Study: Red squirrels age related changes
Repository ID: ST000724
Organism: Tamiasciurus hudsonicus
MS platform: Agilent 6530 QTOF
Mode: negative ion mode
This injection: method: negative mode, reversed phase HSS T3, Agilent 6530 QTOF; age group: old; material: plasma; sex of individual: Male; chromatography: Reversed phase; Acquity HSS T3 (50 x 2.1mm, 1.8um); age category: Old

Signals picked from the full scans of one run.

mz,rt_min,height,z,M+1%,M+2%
514.276,24.73,5.4e4,1,44,11
752.525,24.73,2.1e4,1,50,-
778.561,24.74,4.3e4,1,43,16
628.553,24.75,1.5e4,1,40,10
816.577,24.79,8.7e4,1,49,-
884.564,24.79,1.2e4,-,-,-
806.549,24.79,8.6e3,1,51,44
854.592,24.82,2.2e4,1,51,19
596.526,24.82,8.6e3,1,40,10
217.952,24.84,1.1e4,1,22,8
790.543,24.87,1.2e4,1,49,21
748.529,24.88,4.3e4,1,48,13
804.579,24.90,4.3e5,1,46,12
794.548,24.90,2.9e4,1,52,45
716.524,24.91,3.8e4,1,43,11
700.529,24.92,2.1e4,1,42,11
367.358,24.92,1.9e4,1,28,4
724.529,24.92,1.7e4,1,48,14
872.564,24.96,2.0e4,1,45,14
838.598,24.98,1.6e4,1,55,17
217.952,24.98,1.4e4,-,-,-
878.593,24.99,2.7e4,1,54,20
173.926,25.00,9.6e3,-,-,-
814.597,25.02,1.1e4,1,55,21
898.580,25.02,1.0e4,1,54,20
726.544,25.07,1.4e4,1,48,15
844.563,25.07,1.6e4,1,52,45
854.593,25.08,2.6e5,1,51,14
766.541,25.12,3.1e5,1,47,12
830.594,25.14,3.6e5,1,50,13
742.542,25.17,4.2e5,1,44,11
820.565,25.19,2.2e4,1,52,43
610.543,25.20,7.7e4,1,39,9
600.514,25.21,1.5e4,1,41,40
898.581,25.22,1.7e4,1,52,17
173.930,25.26,1.2e4,-,-,-
818.593,25.29,3.5e4,1,48,-
217.952,25.32,1.5e4,-,-,-
790.597,25.40,2.0e4,1,46,-
846.580,25.42,9.1e3,-,-,-
856.608,25.43,7.7e4,1,50,17
803.629,25.43,2.3e4,1,50,16
880.608,25.47,3.1e4,1,54,19
750.545,25.50,1.3e4,1,52,15
924.595,25.50,1.3e4,-,-,-
806.592,25.54,2.0e4,1,46,14
656.584,25.58,9.1e3,1,40,15
646.556,25.58,8.9e3,1,41,40
726.545,25.59,1.2e4,1,44,-
844.608,25.60,2.4e4,1,48,21
163.898,25.62,8.5e3,-,-,-
840.612,25.67,1.1e4,1,54,16
900.595,25.70,1.8e4,-,-,-
129.936,25.71,1.1e4,-,-,-
752.561,25.72,4.5e4,1,46,13
822.579,25.72,2.1e4,1,50,45
173.927,25.72,1.3e4,-,-,-
832.609,25.73,2.0e5,1,49,14
744.555,25.74,2.9e4,1,46,13
816.613,25.75,1.2e4,1,48,17
728.561,25.76,8.4e4,1,43,11
901.598,25.79,9.2e3,-,-,-
855.660,25.83,9.9e3,1,61,20
926.610,25.99,8.6e3,1,52,20
858.624,26.00,2.9e4,1,54,18
628.545,26.19,2.3e4,1,41,42
724.519,26.19,2.1e4,1,50,19
638.573,26.19,1.1e4,1,44,12
899.647,26.49,8.5e3,1,57,19
831.661,26.50,3.0e4,1,47,14
857.677,26.63,3.7e4,1,53,17
925.664,26.63,1.1e4,1,53,18
770.562,26.72,1.8e4,1,63,22
674.587,26.72,8.7e3,1,44,41
796.576,26.91,9.1e3,1,61,24
599.321,27.45,1.6e4,-,-,-
784.577,27.46,1.1e4,1,58,23
752.551,27.58,3.7e4,1,57,20
656.576,27.58,3.4e4,1,44,40
666.605,27.58,1.6e4,1,42,12
966.001,27.63,2.2e4,1,21,5
955.973,27.63,1.7e4,1,19,32
119.036,27.63,1.1e4,-,-,-
474.287,27.73,3.9e4,-,-,-
473.284,27.78,1.3e5,-,-,-
682.592,27.78,1.8e4,1,49,42
778.567,27.79,2.2e4,1,58,23
859.691,27.97,1.9e4,1,52,17
798.592,28.35,1.1e4,1,57,22
766.566,28.48,1.8e4,1,58,22
680.620,28.48,8.7e3,1,43,12
670.591,28.49,1.9e4,1,49,43
694.636,29.55,2.0e4,1,50,-
684.607,29.57,5.6e4,1,47,42
780.582,29.57,4.2e4,1,60,22
